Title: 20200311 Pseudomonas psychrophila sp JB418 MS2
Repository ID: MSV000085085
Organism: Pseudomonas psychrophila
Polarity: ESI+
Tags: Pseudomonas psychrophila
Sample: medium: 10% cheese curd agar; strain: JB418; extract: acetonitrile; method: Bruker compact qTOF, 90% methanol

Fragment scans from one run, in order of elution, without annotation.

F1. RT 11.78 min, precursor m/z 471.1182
strong (>30%): 172.1161
medium (5-30%): 173.1184 286.0464 471.1134
weak (<5%): 155.9720 288.0354 300.0534 469.3936

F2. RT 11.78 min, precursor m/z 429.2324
strong (>30%): 427.2489
medium (5-30%): 183.1738 185.1185 272.0100 301.1357 311.2944 312.2956 315.1311 387.0132 427.3306

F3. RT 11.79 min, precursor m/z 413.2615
strong (>30%): 156.0191 170.0126 174.0110 189.0166 218.0709 225.1026 237.9734 245.0732 267.9092 411.3472

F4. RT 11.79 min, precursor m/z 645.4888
strong (>30%): 645.4893
medium (5-30%): 381.1447 438.2919 642.4100 642.9509 643.4270 643.4656
weak (<5%): 350.2330 361.2545 642.4558

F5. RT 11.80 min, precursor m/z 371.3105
strong (>30%): 324.3254
medium (5-30%): 152.0349 158.0962 161.0602 173.1673 175.0988 299.0464 325.3377 369.3308 369.4330

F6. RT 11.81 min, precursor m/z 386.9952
strong (>30%): 385.2924
medium (5-30%): 149.0260 172.1177 184.0753 201.9417 203.9375 211.9416 214.1578 215.1587 294.3152

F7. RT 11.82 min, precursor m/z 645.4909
strong (>30%): 645.4997
medium (5-30%): 284.2777 438.2879 469.1650 642.4089 642.9281 643.4059 643.4560 643.4863 643.9040

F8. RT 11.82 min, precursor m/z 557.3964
strong (>30%): 555.4232 557.4019
medium (5-30%): 205.0763 205.1538 219.1729 248.1619 303.1219 332.2356 381.3197 555.5023

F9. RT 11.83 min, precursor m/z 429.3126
strong (>30%): 429.3178
medium (5-30%): 311.2997
weak (<5%): 189.0294 199.0210 203.9357 260.0367 273.1768 312.3021 312.3396 357.2021

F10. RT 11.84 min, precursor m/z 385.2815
strong (>30%): 172.1153 184.0737 201.9411 214.1619
medium (5-30%): 167.0370 168.0779 206.0544 212.2397 325.3442 342.0494

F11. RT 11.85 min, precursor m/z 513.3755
strong (>30%): 256.2661 511.4072 513.3744
medium (5-30%): 172.1172 173.1305 228.2246 257.2621 283.2651 397.7895 511.3079

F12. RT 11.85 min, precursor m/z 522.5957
strong (>30%): 522.5986
medium (5-30%): 169.0157 181.0625 197.8950 270.3187 277.2239 320.2587 463.3056 494.2567 520.3442

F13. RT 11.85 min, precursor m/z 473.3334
strong (>30%): 172.1165
medium (5-30%): 173.1181
weak (<5%): 174.1164 186.0247 212.9096 226.0593 286.0313 288.0315 471.0952 471.3969

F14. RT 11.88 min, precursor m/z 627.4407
strong (>30%): 625.3907 627.4384
medium (5-30%): 149.9807 171.0706 184.9310 207.0335 297.3048 334.2367 535.3709 561.4294

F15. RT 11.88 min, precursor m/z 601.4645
strong (>30%): 601.4605
medium (5-30%): 220.0208 224.0580 318.2552 598.4081 598.9025 599.4012 599.4467
weak (<5%): 598.9568 599.8875

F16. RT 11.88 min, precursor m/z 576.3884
strong (>30%): 576.3937
medium (5-30%): 165.0855 173.1201 177.1111 277.2160 277.2617 533.0333 536.0296 551.0503 573.5151

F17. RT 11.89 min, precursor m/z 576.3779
strong (>30%): 576.3824
medium (5-30%): 147.0947 170.0303 177.1191 188.0992 202.0431 277.2171 534.0416 559.3752 559.4141

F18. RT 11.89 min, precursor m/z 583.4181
strong (>30%): 581.3632 583.4158
weak (<5%): 154.0134 167.0066 171.0660 245.1345 318.2322 340.8879 360.0654 466.1122

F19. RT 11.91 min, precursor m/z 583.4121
strong (>30%): 581.3657 583.4184
medium (5-30%): 147.0022 201.1750 397.1869
weak (<5%): 215.1101 313.1600 429.8078 499.3497 523.3517

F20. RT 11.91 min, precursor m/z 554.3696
strong (>30%): 554.3691
medium (5-30%): 161.1109 171.1461 289.1657 298.3439 313.1783 358.7228 378.1923 551.6373 552.3591

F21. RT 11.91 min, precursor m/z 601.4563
strong (>30%): 601.4605
medium (5-30%): 172.1150 598.9164 599.3381 599.4388
weak (<5%): 151.1100 188.2117 238.9233 313.1906 322.1476

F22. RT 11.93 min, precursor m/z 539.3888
strong (>30%): 537.3433 539.3934
medium (5-30%): 172.1153 256.2630 311.2948
weak (<5%): 173.1340 174.1159 283.2643 288.0274 473.0945

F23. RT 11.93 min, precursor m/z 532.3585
strong (>30%): 471.1032 532.3599
medium (5-30%): 172.1169 233.1943 287.0226 365.1091 403.2139 465.3145 472.1092 530.3900

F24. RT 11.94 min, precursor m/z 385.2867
strong (>30%): 153.9931 170.0095 173.0025 184.0925 189.0297 189.9329 201.9448 209.9493 318.2604 326.3397

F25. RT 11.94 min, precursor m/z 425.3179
strong (>30%): 423.3441 423.4021
medium (5-30%): 145.0065 169.0358 181.0516 189.0082 198.0383 281.1322 315.1157 343.2155

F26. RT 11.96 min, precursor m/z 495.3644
strong (>30%): 493.3187 495.3630
weak (<5%): 149.1305 185.0381 233.1648 246.8117 363.8057 379.2545 493.4388 493.6559

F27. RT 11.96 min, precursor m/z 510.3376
strong (>30%): 510.3443
medium (5-30%): 256.2659 257.2474 278.1920 284.8656 407.8176 420.4732 500.3286 508.3443 508.5933

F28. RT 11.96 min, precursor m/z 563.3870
strong (>30%): 561.3904
medium (5-30%): 243.1613 321.2364 322.2403 447.2983 453.3589 475.3718 476.3426 561.4752 563.3943

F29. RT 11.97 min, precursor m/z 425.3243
strong (>30%): 171.0078 184.0242 224.0462 258.0372 423.1997 423.3469 423.3735
medium (5-30%): 183.0464 203.1423 301.1429

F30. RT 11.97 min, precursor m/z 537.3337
strong (>30%): 537.3397
weak (<5%): 144.8675 158.9707 246.8003 256.2646 257.8139 262.8501 313.2339 336.7981 408.7814

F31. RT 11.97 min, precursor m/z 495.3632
strong (>30%): 493.3119 495.3633
weak (<5%): 318.7910

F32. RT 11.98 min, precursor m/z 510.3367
strong (>30%): 177.1140 256.2945 283.2645 284.2880 508.3343 508.5739
medium (5-30%): 152.9856 230.2485 244.7954 276.0545

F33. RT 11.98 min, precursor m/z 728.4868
strong (>30%): 728.4913
medium (5-30%): 159.9970 175.1405 186.1205 213.1060 505.3170 563.3677 685.4213 721.3837 726.9794

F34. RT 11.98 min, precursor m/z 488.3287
strong (>30%): 488.3266
medium (5-30%): 177.1165 209.1513 210.1117 359.2237 471.3310 472.3500 486.3880 486.4208 486.4981

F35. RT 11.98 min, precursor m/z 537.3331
strong (>30%): 537.3384
weak (<5%): 172.1119 311.2933 363.7947 408.7928 473.0922 493.4134 535.3266 535.3978 535.8162

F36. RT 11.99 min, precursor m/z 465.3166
strong (>30%): 463.3050
medium (5-30%): 155.1427 170.1271 172.1148 173.1156 205.0090 271.1905 293.2333 351.2235 465.3113

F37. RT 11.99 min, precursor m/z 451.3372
strong (>30%): 449.2870
medium (5-30%): 451.3325
weak (<5%): 184.8900 186.0845 337.1606

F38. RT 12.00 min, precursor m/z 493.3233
strong (>30%): 183.0119 203.1868 230.0995 242.8551 274.8014 336.8094 350.8213 406.7949 408.7886 491.3154

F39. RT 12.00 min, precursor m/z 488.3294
strong (>30%): 486.3951 488.3235
medium (5-30%): 196.0962 209.1463 210.1091 223.1642 359.2225 485.3701 486.2507 486.4506

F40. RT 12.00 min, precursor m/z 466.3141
strong (>30%): 170.1185 170.9989 172.1162 197.9692 205.0061 215.0031 243.1614 464.3261
medium (5-30%): 217.1210 355.2913

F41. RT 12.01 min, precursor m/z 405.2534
strong (>30%): 405.2592
medium (5-30%): 196.1120 293.1407
weak (<5%): 165.0685 180.0819 181.0915 284.2961 331.2052 390.2209 403.3722

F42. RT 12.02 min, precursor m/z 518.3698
strong (>30%): 518.3760
medium (5-30%): 516.3911
weak (<5%): 238.1016 337.2690 340.2292 451.3316 452.3474 516.3434

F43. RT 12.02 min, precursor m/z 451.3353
strong (>30%): 449.2877 451.3372
weak (<5%): 337.1653

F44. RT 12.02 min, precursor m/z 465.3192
strong (>30%): 172.1291 463.3017 465.3176
medium (5-30%): 154.9909 173.1147 220.0195 229.0143 327.2579 383.3213 463.4082

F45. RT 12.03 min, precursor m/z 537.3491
strong (>30%): 537.3411
weak (<5%): 149.0993 172.1137 232.0990 249.8484 256.2678 318.7968 363.8004 371.2005 408.7967

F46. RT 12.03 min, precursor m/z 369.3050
strong (>30%): 324.3313
medium (5-30%): 158.0942 325.3262 326.3388
weak (<5%): 184.8901 283.2545 315.1196

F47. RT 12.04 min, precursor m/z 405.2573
strong (>30%): 405.2620
medium (5-30%): 196.1139
weak (<5%): 149.0280 166.0867 179.0818 179.1336 180.0854 181.0833 293.1414 389.2296

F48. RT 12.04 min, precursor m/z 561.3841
strong (>30%): 243.1595 271.1892 277.2217 282.2784 299.2482 321.2452 391.2574 453.3791 475.3327 559.4261

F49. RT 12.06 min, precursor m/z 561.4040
strong (>30%): 561.3986
weak (<5%): 217.0868 243.1564 299.2303 318.2342 447.2969 475.3448 559.3266 559.4244 559.5073

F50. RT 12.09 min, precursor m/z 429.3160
strong (>30%): 429.3160
medium (5-30%): 311.2911
weak (<5%): 179.0204 216.1104 302.3591 312.2950 316.1337 345.0950 379.2248 427.3333

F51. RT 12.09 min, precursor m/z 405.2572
strong (>30%): 405.2596
medium (5-30%): 180.0793 293.1406
weak (<5%): 165.0879 178.0781 181.0945 196.1096 283.2592 293.1725 366.1011

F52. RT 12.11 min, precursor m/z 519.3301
strong (>30%): 517.3707
weak (<5%): 451.3342

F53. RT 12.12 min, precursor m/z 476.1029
strong (>30%): 172.1166 173.1193 174.1112 474.3539
medium (5-30%): 288.0278 289.0249 473.3421 474.1040
weak (<5%): 175.1141 302.0445

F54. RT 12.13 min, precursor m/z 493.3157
strong (>30%): 493.3135
medium (5-30%): 270.2450
weak (<5%): 218.9353 242.2043 275.1521 285.1273 292.2171 318.2676 451.3333 491.3069

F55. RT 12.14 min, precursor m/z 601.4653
strong (>30%): 601.4706
weak (<5%): 208.0957 228.0438 285.1033 337.1475 389.0097 526.3783 599.3375 599.4470 599.5026

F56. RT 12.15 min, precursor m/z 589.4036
strong (>30%): 271.1906 293.1654 319.2197 445.2883 501.3650 502.3529
medium (5-30%): 353.9935 446.2849 479.3729 503.3731

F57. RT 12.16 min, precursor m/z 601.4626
strong (>30%): 601.4652
medium (5-30%): 599.4398
weak (<5%): 178.0948 237.9223 284.2691 313.3634 318.2461 462.2821 529.3346 568.3896

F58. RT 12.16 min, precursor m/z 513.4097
strong (>30%): 513.4139
medium (5-30%): 511.3948
weak (<5%): 172.1117 199.0043 228.2384 256.2651 283.2665 296.0894 472.1028 493.7787

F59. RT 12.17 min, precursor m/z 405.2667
strong (>30%): 405.2609
medium (5-30%): 180.0774 196.1140 293.1390
weak (<5%): 149.0282 156.9892 165.0687 171.0642 178.0753 403.2520

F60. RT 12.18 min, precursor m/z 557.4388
strong (>30%): 557.4402
weak (<5%): 224.9667 256.2736 273.9434 303.1671 320.9666 328.9677 467.4225 555.4136 555.4591
